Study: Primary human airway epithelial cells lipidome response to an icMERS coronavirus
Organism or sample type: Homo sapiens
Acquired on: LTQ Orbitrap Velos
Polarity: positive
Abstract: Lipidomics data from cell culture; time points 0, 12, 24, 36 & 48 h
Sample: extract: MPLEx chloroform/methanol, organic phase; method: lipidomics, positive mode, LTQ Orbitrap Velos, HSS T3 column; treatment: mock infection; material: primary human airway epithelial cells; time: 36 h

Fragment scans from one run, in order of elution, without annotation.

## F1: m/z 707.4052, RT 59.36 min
strong (>30%): 322.0221 351.3695 690.4539
medium (5-30%): 184.0673 333.3882 587.6761 609.6041 689.7938
weak (<5%): 251.2717 467.3748 565.6594 566.6386 688.6195

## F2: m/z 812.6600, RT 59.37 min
strong (>30%): 184.0576 753.6338
medium (5-30%): 184.9564 627.6453 629.6192 725.7094 754.7139 794.7651
weak (<5%): 207.9960 605.7286 628.6490 714.7155 752.6548

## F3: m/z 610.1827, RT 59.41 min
strong (>30%): 355.0690
medium (5-30%): 149.0445 167.0550 221.0838 239.0944 281.0504 285.0089 299.0609 344.9757 400.9837 415.0354 418.9941
weak (<5%): 225.0423 266.9983 268.9778 339.0378 359.0277 373.0796 489.0542

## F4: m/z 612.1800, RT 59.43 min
strong (>30%): 355.0692 356.0695 357.0666
medium (5-30%): 149.0444 167.0549 221.0837 222.0843 223.0802 239.0943 241.0908 281.0502 283.0476 285.0088 286.0092 287.0061 299.0609 300.0616 301.0581 402.9812 417.0334 420.9918 491.0531
weak (<5%): 150.0429 151.0410 225.0423 240.0947 282.0511 344.9759 346.9741 375.0782 400.9824 401.9827 415.0354 416.0359 418.9941 419.9948

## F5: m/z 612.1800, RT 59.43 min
strong (>30%): 355.1600 356.1505 357.1165
medium (5-30%): 221.1265 281.1139 373.1463 579.2399 595.1630
weak (<5%): 222.0791 223.0958 267.0445 269.0620 282.0623 283.0774 357.9846 371.1637 372.2009 417.1033 491.1563 578.2870 593.9810

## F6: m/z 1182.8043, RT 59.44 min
strong (>30%): 620.8327 696.8168 1020.9475 1164.9180
medium (5-30%): 624.4431 667.7821 677.6661 678.7858 726.6298 780.7432 822.7303 840.6985 858.8082 876.5662 1104.2365 1106.9668 1124.9779 1153.0863
weak (<5%): 314.2207 577.1855 578.3621 695.5699 769.5681 816.9854 1025.0774 1089.8597

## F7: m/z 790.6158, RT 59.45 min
strong (>30%): 164.0077 651.5305
medium (5-30%): 120.9657 184.0727 185.0763 186.0772 341.3040 465.2364 629.5486 749.5060
weak (<5%): 95.0853 145.9973 187.0808 205.1939 271.2408 443.2525 461.2635 669.5405

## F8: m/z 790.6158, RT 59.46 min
strong (>30%): 651.6166 749.6340
medium (5-30%): 607.6687 669.6454
weak (<5%): 184.1140 185.0794 605.6304 606.6862 629.7587 652.4020 733.7253 748.9856 750.4985

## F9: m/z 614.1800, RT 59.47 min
strong (>30%): 357.0668 358.0673 359.0646
medium (5-30%): 149.0446 151.0413 167.0550 221.0839 222.0844 223.0803 239.0946 240.0941 241.0911 281.0506 283.0476 285.0084 286.0089 287.0062 288.0059 289.0035 299.0610 300.0619 301.0580 302.0592 303.0558 355.0695 356.0696 402.9809 403.9825 404.9802 417.0333 419.0325 420.9922 422.9903
weak (<5%): 150.0432 224.0811 282.0507

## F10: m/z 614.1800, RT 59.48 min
strong (>30%): 357.0632 358.0604 359.0577
medium (5-30%): 283.0163 355.0576 356.0907 373.1155 581.1171 597.0843
weak (<5%): 221.0492 222.0443 223.0233 224.0782 268.9849 281.0266 282.0903 284.0833 285.0182 287.3157 305.2869 372.2318 374.0870 375.1625 417.1111 419.0594 493.0118 595.6644

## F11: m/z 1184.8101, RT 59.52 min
strong (>30%): 311.2731 814.8107 815.8505 1022.9764 1167.1808 1168.1718
medium (5-30%): 575.5479 632.4886 696.8452 697.8521 698.9534 752.7008 761.1089 766.7328 792.8771 818.3824 836.8760 844.4960 860.7926 976.7347 985.1422 996.9304 1023.9414 1028.9917 1066.9965 1122.8145 1124.7189 1126.9918 1142.0542 1149.3054 1149.9519 1168.7924 1176.1256
weak (<5%): 662.9511

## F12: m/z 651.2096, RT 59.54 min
strong (>30%): 95.0977 96.0543 109.1021 124.9967 187.0984 192.9166 255.7128 261.1528 536.1716 619.5612 636.3851

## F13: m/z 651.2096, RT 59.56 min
strong (>30%): 632.7920 633.7101
medium (5-30%): 184.1027 283.2021 300.2000 325.3325 366.0642 453.4330 463.3865 465.2892 510.4175 537.5368 539.4242 561.6974 563.4908 591.7713 592.7863 593.6143 594.6022 595.5539 607.4686 615.6589 616.6110 623.6984 634.6546 641.9514
weak (<5%): 240.2706 473.8888 504.5143 523.5409 525.4516 598.6716 609.4799 617.4326 618.7808 621.6893

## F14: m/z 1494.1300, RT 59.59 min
strong (>30%): 605.5491 606.5517 607.5545
medium (5-30%): 184.0718 265.2503
weak (<5%): 95.0854 109.1003 117.8482 162.1898 216.2154 262.0360 283.1852 325.9523 412.2256 448.6617 468.8017 484.8676 544.1599 552.8953 768.3999 844.8998 936.3179 1191.7087 1216.5768 1233.9440 1301.2069

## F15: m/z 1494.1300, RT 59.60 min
strong (>30%): 605.6499 606.6728 607.6459 746.6621 747.6858 748.6663
weak (<5%): 608.6141 745.3551

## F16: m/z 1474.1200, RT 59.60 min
strong (>30%): 605.6188 728.6451 746.6122
medium (5-30%): 364.3486 392.3105 968.9153 995.0425
weak (<5%): 337.4001 339.3251 365.3387 390.2727 587.6219 606.5900 631.7273 710.6385 727.7966 747.5472 996.9678

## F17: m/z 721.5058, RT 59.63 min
strong (>30%): 663.4899
medium (5-30%): 184.0791 664.4761 705.5459
weak (<5%): 185.1309 384.4232 423.3993 437.5245 466.4651 523.9747 579.7856 580.6036 581.6635 607.6993 621.6876 665.7059 679.6479 703.8031 704.4718

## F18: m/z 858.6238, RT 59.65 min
strong (>30%): 196.1427
medium (5-30%): 195.0326 673.6947 840.7622
weak (<5%): 717.8105 799.6202 800.6924

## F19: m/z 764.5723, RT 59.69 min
strong (>30%): 184.0544 264.2966 584.6838 663.5544 664.6049 665.5559
medium (5-30%): 184.9114 572.7595 579.5325 586.6931 602.7477 622.7009 623.6255 706.6198 720.7324
weak (<5%): 186.0991 342.3407 374.9825 478.4704 583.5858 585.4859 607.6456 608.4730 609.5801 662.7714 666.7893 703.6234 704.6809 707.7562 721.6125 723.3936 729.0408 729.7689 746.8099 747.7638

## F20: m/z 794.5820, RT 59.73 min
strong (>30%): 120.9659 164.0079 631.5647 653.5464
medium (5-30%): 184.0727 239.7877 293.2859 495.2480 496.2474 551.3096 552.3110 553.3250 607.3760 751.5193
weak (<5%): 115.0610 185.7983 336.1931 348.1184 605.5564

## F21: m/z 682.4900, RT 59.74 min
strong (>30%): 665.6214
medium (5-30%): 297.3616 311.2977 562.8288 584.7342 598.3253 626.4985 664.7014
weak (<5%): 175.1528 249.0417 267.1552 272.0704 283.1905 291.3547 323.7849 337.3625 349.3413 371.3714 409.8578 411.4332 412.2975 426.2844 485.5562 504.7331 510.8711 520.5767 538.5500 541.5764 549.7517 552.5052 603.7557 604.5908 622.5629 625.4316 646.6380 666.8106

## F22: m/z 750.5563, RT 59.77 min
strong (>30%): 607.7322 609.7518 663.5546 707.6825
medium (5-30%): 390.4190 608.9683 732.8882
weak (<5%): 361.3405 386.3744 387.3743 406.4346 412.3394 414.2945 439.2769 459.4281 606.7030 627.8726 714.8011

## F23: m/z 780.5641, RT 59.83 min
strong (>30%): 390.2599 391.3231
medium (5-30%): 392.3936 416.3169 639.6689 663.5682 721.5758 762.6357
weak (<5%): 292.2879 365.3989 366.1584 388.3642 389.4110 393.3360 417.2688 418.3861 419.3181 420.4161 481.3499 514.4464 537.6062 597.6583 618.6880 621.5877 664.7035 665.6387 702.6868 704.5875 720.4888 722.6364 736.7290 737.6188 745.6715

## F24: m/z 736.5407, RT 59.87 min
strong (>30%): 184.0729 266.2839 292.2991
medium (5-30%): 185.0762 186.0776 495.2585 551.3282 552.3197 607.3898
weak (<5%): 109.0995 124.9998 267.9446 268.7049 472.3533 484.1536 494.2386 496.2645 497.2471 554.7059 608.4076 609.3795 634.4074 654.5067 698.3923 708.1324 721.8577 725.9841

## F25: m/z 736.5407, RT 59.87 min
strong (>30%): 663.5295 664.6290
medium (5-30%): 184.0535 266.2837 292.3472 701.7410
weak (<5%): 185.1219 595.7275 607.5365 608.4148 638.7056 665.6777 676.5830 693.4840 718.7360

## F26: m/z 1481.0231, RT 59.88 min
strong (>30%): 390.3256 737.0927 754.7236
medium (5-30%): 364.3009 365.3489 391.3571 595.5939 613.6705 625.5889 692.6710 728.5113 735.6857 832.4769 844.0952 951.0013 969.8013 978.8297 1003.0715 1186.4219
weak (<5%): 755.4261 1464.4296

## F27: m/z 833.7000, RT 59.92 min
strong (>30%): 184.0767
medium (5-30%): 185.0484 186.0659 774.8047 815.8975
weak (<5%): 170.1919 663.6536 664.6522

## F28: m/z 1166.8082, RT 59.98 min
strong (>30%): 680.7196 842.9320 1004.6135 1090.7371
medium (5-30%): 300.3621 383.2484 604.6108 608.0880 642.3846 662.7469 722.7764 806.8759 1108.9603 1120.8336 1148.9874 1149.9012

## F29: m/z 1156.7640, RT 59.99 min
strong (>30%): 994.8450 995.8721

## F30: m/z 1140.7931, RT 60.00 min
strong (>30%): 654.7069 978.9375 1060.2930
medium (5-30%): 292.2135 311.2968 355.3896 538.2257 540.4246 586.9243 626.4164 631.9177 639.5432 652.7015 798.6666 808.7319 816.8773 853.5459 898.5936 980.0145 992.3274 999.9331 1041.7023 1081.3785 1122.1556 1123.0424
weak (<5%): 312.1236 365.4438 381.0264 486.9250 600.7781 636.5889 873.7184 878.8625
